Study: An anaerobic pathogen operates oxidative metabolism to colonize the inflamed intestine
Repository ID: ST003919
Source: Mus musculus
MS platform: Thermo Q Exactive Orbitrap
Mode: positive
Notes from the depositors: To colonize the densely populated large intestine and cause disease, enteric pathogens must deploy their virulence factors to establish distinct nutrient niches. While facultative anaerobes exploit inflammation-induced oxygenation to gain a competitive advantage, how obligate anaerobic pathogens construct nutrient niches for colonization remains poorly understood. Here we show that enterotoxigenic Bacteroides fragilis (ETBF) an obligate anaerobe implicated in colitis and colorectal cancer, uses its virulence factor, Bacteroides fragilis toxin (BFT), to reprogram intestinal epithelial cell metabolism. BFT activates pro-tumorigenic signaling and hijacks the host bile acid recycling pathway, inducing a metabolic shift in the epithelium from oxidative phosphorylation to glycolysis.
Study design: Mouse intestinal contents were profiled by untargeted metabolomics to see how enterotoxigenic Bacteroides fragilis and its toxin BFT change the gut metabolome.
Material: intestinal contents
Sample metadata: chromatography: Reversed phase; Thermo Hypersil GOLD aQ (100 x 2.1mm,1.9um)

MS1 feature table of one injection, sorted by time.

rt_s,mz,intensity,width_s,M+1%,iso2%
836,839.564,1.2e6,2,51,15
836,83.061,1.8e6,3,-,-
837,480.278,2.0e6,3,30,5
837,118.086,2.5e6,2,-,-
839,559.341,9.0e5,3,33,-
839,118.086,2.5e6,3,-,-
839,74.096,1.7e6,4,-,-
841,118.086,2.4e6,1,-,-
841,305.175,1.1e6,4,19,-
842,84.081,8.4e6,2,-,-
842,506.348,1.1e6,3,33,6
842,489.321,8.4e5,4,33,5
842,511.303,8.4e5,3,28,10
843,74.096,1.6e6,7,-,-
843,379.295,1.2e6,2,22,3
844,118.086,2.5e6,1,-,-
845,373.274,6.9e6,3,26,3
845,391.284,9.6e5,3,26,5
847,482.294,1.7e6,2,27,6
847,522.286,9.9e5,3,32,4
847,464.283,8.8e5,2,30,7
847,118.086,2.7e6,4,-,-
848,412.306,1.0e6,3,26,-
848,371.290,1.1e6,3,26,3
848,326.233,1.7e6,3,20,2
848,90.526,7.8e5,24,-,-
852,74.096,1.5e6,5,-,-
852,353.247,3.4e6,3,25,4
852,394.226,1.4e6,4,19,6
853,389.268,5.4e6,3,27,3
853,452.337,3.7e6,4,29,5
853,830.577,2.5e6,2,56,-
853,371.258,2.0e6,4,25,-
853,813.551,7.5e5,2,51,-
854,517.331,1.7e6,3,27,5
854,83.061,2.1e6,15,-,-
854,74.096,1.5e6,2,-,-
855,80.050,7.9e5,3,-,-
855,422.290,4.0e6,3,26,-
855,835.533,2.8e6,2,54,-
856,837.548,7.2e6,3,57,-
856,118.086,2.9e6,5,-,-
856,405.263,9.2e5,3,29,37
856,429.261,7.1e6,3,26,4
856,832.594,1.4e6,2,63,15
856,815.567,1.4e6,2,53,-
856,506.348,1.2e6,3,28,-
856,445.235,7.7e5,2,24,-
856,355.263,4.7e6,3,23,5
856,285.664,1.2e6,3,37,-
856,468.332,7.9e5,2,25,-
857,379.295,7.9e6,3,22,3
857,305.175,4.3e6,3,19,-
857,83.061,2.2e6,2,-,-
857,472.303,1.2e6,3,30,-
858,87.081,8.0e5,10,-,-
858,83.061,1.8e6,6,-,-
858,383.327,2.3e6,2,25,3
859,118.086,2.6e6,1,-,-
860,361.285,1.4e6,3,23,3
860,84.081,8.0e6,1,-,-
860,118.086,2.5e6,3,-,-
862,74.096,1.6e6,4,-,-
863,84.081,8.1e6,1,-,-
863,118.086,2.3e6,3,-,-
863,74.096,1.9e6,1,-,-
863,678.385,1.0e6,3,40,8
863,515.315,7.6e5,2,27,-
864,553.294,1.1e6,2,32,5
865,74.096,2.3e6,2,-,-
865,90.526,7.5e5,7,-,-
866,504.368,9.2e5,3,35,8
866,532.400,9.1e5,3,34,7
866,487.342,7.5e5,3,29,4
866,311.222,8.7e5,3,20,-
867,293.211,7.7e5,3,20,-
867,118.086,2.4e6,4,-,-
867,374.290,7.9e5,3,24,-
868,500.304,4.7e6,2,28,4
868,517.331,2.6e6,2,29,4
868,118.086,2.5e6,2,-,-
868,426.321,2.4e6,3,28,4
868,461.301,9.9e5,2,28,5
868,373.273,8.5e5,2,22,-
869,87.081,7.8e5,4,-,-
869,74.096,3.0e6,4,-,-
869,490.353,2.4e6,3,31,6
869,473.326,1.7e6,3,32,5
869,518.384,2.5e6,3,35,7
869,90.526,7.6e5,4,-,-
870,429.261,1.3e6,3,27,4
870,424.305,8.6e5,3,26,4
870,407.279,3.5e6,3,26,4
872,158.154,3.6e6,4,10,-
873,90.526,8.4e5,5,-,-
874,83.061,2.0e6,10,-,-
875,118.086,2.1e6,2,-,-
875,229.199,1.9e6,5,-,-
875,423.274,1.8e6,2,27,4
876,273.254,5.4e6,8,17,1
876,250.178,1.7e6,8,-,-
877,90.526,7.4e5,3,-,-
877,83.061,2.1e6,4,-,-
877,279.093,1.6e6,3,19,-
878,118.086,2.3e6,3,-,-
878,87.081,7.7e5,15,-,-
878,80.050,8.0e5,25,-,-
879,90.526,7.5e5,3,-,-
880,517.316,1.2e6,3,30,5
880,118.086,2.4e6,1,-,-
880,74.096,2.0e6,11,-,-
881,83.061,1.8e6,4,-,-
882,321.170,2.4e6,3,19,-
882,366.227,1.0e6,3,21,-
883,424.306,4.3e6,2,27,3
883,389.268,2.8e6,3,26,3
883,118.086,2.6e6,3,-,-
886,84.081,8.0e6,2,-,-
887,80.050,7.7e5,1,-,-
888,272.186,1.3e6,3,16,-
888,255.159,1.1e6,3,16,-
888,300.217,1.8e6,3,17,-
889,373.274,3.7e6,3,27,4
889,118.086,2.5e6,1,-,-
889,391.284,1.2e6,3,23,2
889,454.353,1.0e6,2,29,5
890,118.086,2.5e6,2,-,-
891,80.050,8.6e5,6,-,-
892,452.337,5.0e6,2,28,4
892,371.258,2.9e6,2,27,-
892,429.261,1.2e6,3,24,4
893,83.061,2.4e6,5,-,-
893,90.526,8.9e5,23,-,-
894,407.279,2.6e6,3,25,-
895,74.096,2.2e6,4,-,-
895,382.259,1.1e6,2,24,-
896,319.190,5.0e6,3,-,-
896,80.050,9.1e5,5,-,-
896,468.332,2.4e6,2,30,-
896,87.081,8.6e5,6,-,-
896,244.638,8.2e5,3,38,-
896,391.284,6.3e6,3,27,4
896,455.356,2.4e6,4,18,-
896,92.733,2.0e6,2,-,-
896,92.844,1.1e6,2,-,-
896,90.841,1.0e6,2,-,-
896,799.572,7.4e5,2,42,-
897,83.061,2.9e6,2,-,-
897,74.096,2.3e6,2,-,-
897,106.578,1.1e6,3,-,-
897,431.277,1.7e6,4,34,-
897,862.640,1.2e6,4,-,-
897,320.194,1.1e6,3,13,-
897,924.542,1.4e6,3,63,21
897,408.311,1.0e6,3,36,-
898,118.086,2.7e6,3,-,-
898,74.096,2.1e6,3,-,-
898,118.086,2.7e6,2,-,-
899,331.248,2.5e6,2,19,2
899,83.061,2.3e6,3,6,-
899,376.306,2.2e6,2,21,2
899,348.274,2.0e6,2,20,3
899,295.227,1.8e6,2,20,-
899,277.216,1.4e6,2,18,-
899,353.230,1.2e6,2,23,-
899,313.237,1.1e6,2,20,-
901,118.086,2.2e6,1,-,-
902,489.321,1.4e6,3,31,6
903,358.259,9.3e5,3,22,-
905,347.279,8.4e5,3,20,-
906,87.081,8.1e5,12,-,-
906,118.086,2.2e6,4,-,-
907,74.096,1.7e6,1,-,-
907,84.081,8.6e6,1,-,-
908,74.096,1.8e6,2,-,-
909,343.295,3.4e6,3,21,2
909,230.248,1.3e6,1,16,-
910,118.086,2.4e6,3,-,-
910,74.096,2.1e6,2,-,-
910,83.061,1.8e6,2,-,-
910,84.081,8.6e6,1,-,-
911,118.086,2.5e6,2,-,-
912,80.050,8.3e5,17,-,-
912,74.096,2.1e6,2,-,-
912,290.269,7.4e6,2,16,1
913,74.096,2.2e6,2,-,-
913,118.086,2.4e6,1,-,-
914,87.081,7.5e5,3,-,-
914,317.269,1.8e6,3,20,2
914,281.248,1.1e6,3,20,2
914,299.258,1.0e6,3,20,-
916,432.238,2.2e6,2,29,4
916,404.207,1.2e6,3,20,4
916,90.526,7.5e5,3,-,-
916,87.081,7.5e5,3,-,-
916,391.284,2.2e6,3,27,3
918,74.096,2.2e6,2,-,-
918,74.096,2.2e6,2,-,-
918,83.061,2.0e6,7,-,-
919,288.253,9.3e5,3,16,-
